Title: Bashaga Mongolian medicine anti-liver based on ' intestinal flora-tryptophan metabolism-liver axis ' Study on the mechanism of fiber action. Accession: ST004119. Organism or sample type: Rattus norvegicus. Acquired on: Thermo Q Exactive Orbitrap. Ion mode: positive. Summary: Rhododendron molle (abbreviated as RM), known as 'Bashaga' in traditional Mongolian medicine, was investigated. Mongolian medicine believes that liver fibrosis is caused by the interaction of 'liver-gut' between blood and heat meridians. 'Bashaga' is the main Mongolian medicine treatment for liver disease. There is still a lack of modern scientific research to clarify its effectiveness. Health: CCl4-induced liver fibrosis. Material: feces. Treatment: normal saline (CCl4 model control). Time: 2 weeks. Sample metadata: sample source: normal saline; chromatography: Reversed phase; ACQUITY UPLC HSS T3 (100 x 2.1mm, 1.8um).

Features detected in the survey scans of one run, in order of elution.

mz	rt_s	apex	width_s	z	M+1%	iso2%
293.248	338	4.4e5	26	-	-	-
281.248	338	4.2e5	17	-	-	-
307.263	338	3.5e5	11	-	-	-
335.220	338	3.1e5	22	-	-	-
540.265	338	2.7e5	7	-	-	-
243.211	338	1.5e5	13	-	-	-
484.276	341	1.5e6	13	1	22	-
489.231	341	5.1e5	13	-	-	-
284.295	341	4.3e5	15	-	-	-
277.144	341	1.8e5	13	-	-	-
367.300	343	2.9e5	9	-	-	-
203.180	343	2.0e5	13	-	-	-
443.352	345	1.9e6	11	1	28	-
330.300	345	1.7e6	9	-	-	-
369.261	345	1.4e6	15	1	20	-
311.258	345	1.3e6	17	1	22	-
299.258	345	1.2e6	15	-	-	-
441.373	345	1.1e6	11	1	33	-
339.268	345	7.4e5	15	1	25	-
333.167	345	6.0e5	7	-	-	-
423.362	345	5.6e5	13	1	41	-
407.331	345	5.1e5	11	1	35	-
189.164	345	4.7e5	9	-	-	-
209.118	345	4.3e5	9	-	-	-
237.112	345	4.2e5	9	-	-	-
415.321	345	4.1e5	17	1	23	-
329.269	345	4.1e5	13	-	-	-
554.281	345	3.9e5	17	-	-	-
475.342	345	3.4e5	13	-	-	-
347.280	345	3.3e5	17	-	-	-
245.154	345	3.1e5	7	-	-	-
428.189	345	3.0e5	15	-	-	-
272.295	345	3.0e5	17	-	-	-
293.175	345	2.9e5	9	-	-	-
429.337	345	2.8e5	11	-	-	-
395.331	345	2.7e5	13	-	-	-
424.329	345	2.4e5	15	-	-	-
219.138	345	2.0e5	9	-	-	-
393.314	345	2.0e5	22	-	-	-
253.216	345	1.9e5	11	-	-	-
265.180	345	1.8e5	9	-	-	-
239.143	345	1.7e5	13	-	-	-
311.699	345	1.7e5	9	-	-	-
248.149	345	1.6e5	28	-	-	-
217.195	345	1.6e5	13	-	-	-
647.325	345	1.6e5	17	-	-	-
643.372	345	1.4e5	15	-	-	-
235.206	345	1.4e5	9	-	-	-
261.185	345	1.4e5	17	-	-	-
181.086	345	1.4e5	17	-	-	-
498.307	345	1.3e5	9	-	-	-
191.180	345	1.3e5	22	-	-	-
124.087	347	2.0e6	9	-	-	-
375.290	347	1.5e6	9	1	19	-
466.336	347	1.0e6	9	-	-	-
716.370	347	8.1e5	11	1	37	-
721.325	347	4.0e5	9	-	-	-
411.326	347	3.1e5	11	-	-	-
426.406	347	2.9e5	11	-	-	-
317.269	347	1.5e5	11	-	-	-
647.509	349	6.8e5	22	1	44	-
256.300	349	6.0e5	20	-	-	-
453.337	349	5.6e5	17	1	41	-
401.233	349	5.3e5	11	-	-	-
335.258	349	5.1e5	9	-	-	-
669.491	349	5.1e5	7	-	-	-
285.243	349	3.5e5	17	-	-	-
441.225	349	2.6e5	9	-	-	-
804.458	349	2.3e5	22	-	-	-
112.520	351	2.6e5	20	-	-	-
307.227	351	2.5e5	20	-	-	-
343.263	354	2.7e5	9	-	-	-
289.180	354	2.1e5	11	-	-	-
337.253	356	1.5e6	9	-	-	-
418.332	356	1.3e6	9	1	28	-
575.490	356	9.3e5	11	1	42	-
407.302	356	7.2e5	9	-	-	-
266.284	356	5.7e5	9	-	-	-
505.411	356	5.7e5	9	-	-	-
486.230	356	5.6e5	13	1	50	-
414.216	356	5.0e5	9	-	-	-
528.317	356	4.1e5	31	-	-	-
145.101	356	3.8e5	9	-	-	-
370.295	356	3.7e5	9	-	-	-
201.164	356	3.6e5	13	-	-	-
598.338	356	3.4e5	11	-	-	-
327.268	356	3.1e5	11	-	-	-
270.279	356	2.2e5	15	-	-	-
351.253	356	1.5e5	30	-	-	-
449.349	356	1.4e5	9	-	-	-
358.295	358	1.1e6	6	-	-	-
582.343	358	9.2e5	6	1	39	-
616.426	358	6.7e5	11	1	26	-
233.190	358	5.7e5	9	-	-	-
205.159	358	5.3e5	9	-	-	-
381.315	358	5.2e5	9	-	-	-
146.060	358	4.9e5	11	-	-	-
207.175	358	4.8e5	9	-	-	-
215.180	358	4.4e5	9	-	-	-
245.190	358	4.0e5	9	-	-	-
175.148	358	3.9e5	9	-	-	-
187.148	358	2.7e5	9	-	-	-
193.159	358	2.5e5	11	-	-	-
573.317	358	2.3e5	15	-	-	-
192.066	358	2.2e5	9	-	-	-
273.221	358	2.1e5	13	-	-	-
191.107	358	1.6e5	13	-	-	-
328.321	358	1.5e5	11	-	-	-
259.206	358	1.4e5	9	-	-	-
177.128	358	1.4e5	9	-	-	-
130.164	358	1.3e5	20	-	-	-
131.163	360	1.8e6	24	-	-	-
131.534	360	1.5e6	109	-	-	-
323.222	360	1.2e6	6	-	-	-
162.055	360	4.3e5	15	-	-	-
208.061	360	3.6e5	15	-	-	-
305.211	360	2.8e5	11	-	-	-
389.317	360	2.5e5	11	-	-	-
123.049	360	1.5e5	48	-	-	-
316.321	362	1.6e6	9	1	25	-
460.270	362	1.4e6	11	1	28	-
119.086	362	1.0e6	9	-	-	-
299.258	362	1.0e6	9	-	-	-
281.138	362	5.7e5	6	-	-	-
453.168	362	3.8e5	9	-	-	-
346.332	362	3.4e5	11	-	-	-
533.294	364	4.3e5	13	-	-	-
353.269	364	4.3e5	7	-	-	-
527.385	364	3.5e5	9	-	-	-
469.332	364	3.5e5	13	-	-	-
319.190	364	2.7e5	9	-	-	-
323.258	364	2.5e5	13	-	-	-
457.255	364	2.0e5	13	-	-	-
165.091	364	1.8e5	30	-	-	-
438.345	364	1.6e5	24	-	-	-
330.337	367	1.9e6	9	1	23	-
455.352	367	1.3e6	22	-	-	-
473.363	367	7.6e5	11	-	-	-
584.431	367	7.0e5	9	-	-	-
144.066	367	5.8e5	9	-	-	-
301.238	367	4.9e5	9	-	-	-
452.421	367	3.6e5	11	-	-	-
112.520	367	3.6e5	17	-	-	-
499.340	367	3.5e5	13	-	-	-
325.253	367	3.5e5	7	-	-	-
255.138	367	2.9e5	7	-	-	-
411.290	367	1.5e5	15	-	-	-
390.322	369	1.2e6	13	1	21	-
630.406	369	1.2e6	9	1	29	-
295.191	369	7.5e5	13	-	-	-
448.325	369	5.4e5	9	1	39	-
374.363	369	5.2e5	9	-	-	-
598.308	369	4.8e5	7	-	-	-
251.201	369	3.4e5	9	-	-	-
335.220	369	2.9e5	20	-	-	-
700.412	369	2.8e5	24	-	-	-
635.362	369	2.8e5	11	-	-	-
547.290	369	2.8e5	9	-	-	-
661.405	369	2.1e5	43	-	-	-
412.254	369	1.9e5	30	-	-	-
515.276	369	1.7e5	11	-	-	-
201.235	369	1.4e5	20	-	-	-
151.076	369	1.4e5	28	-	-	-
403.248	369	1.4e5	9	-	-	-
531.367	369	1.2e5	17	-	-	-
279.232	371	1.0e6	20	1	20	-
302.306	371	6.6e5	9	-	-	-
337.235	371	4.4e5	20	-	-	-
112.518	371	1.8e5	26	-	-	-
515.335	371	1.4e5	26	-	-	-
286.311	373	2.0e6	13	1	18	-
297.243	373	1.5e6	11	1	19	-
122.547	373	9.3e5	159	-	-	-
128.951	373	7.5e5	72	-	-	-
547.272	373	6.2e5	11	-	-	-
424.343	373	5.7e5	9	-	-	-
774.411	373	5.6e5	17	1	41	-
437.342	373	5.5e5	26	-	-	-
111.985	373	4.9e5	117	-	-	-
779.367	373	3.2e5	20	-	-	-
281.295	373	3.0e5	13	-	-	-
445.279	373	3.0e5	15	-	-	-
225.149	373	2.7e5	11	-	-	-
293.248	373	2.3e5	9	-	-	-
261.221	373	2.2e5	7	-	-	-
311.258	373	2.2e5	9	-	-	-
268.300	373	1.6e5	11	-	-	-
144.175	373	1.6e5	28	-	-	-
399.290	373	1.6e5	11	-	-	-
410.267	373	1.2e5	13	-	-	-
483.345	375	1.4e6	9	1	34	-
407.331	375	1.3e6	15	1	29	-
461.364	375	1.3e6	9	1	31	-
367.300	375	1.1e6	9	-	-	-
251.164	375	9.4e5	9	-	-	-
235.133	375	7.3e5	13	-	-	-
457.369	375	7.1e5	9	-	-	-
456.356	375	5.4e5	20	-	-	-
368.302	375	5.2e5	6	-	-	-
405.312	375	2.6e5	15	-	-	-
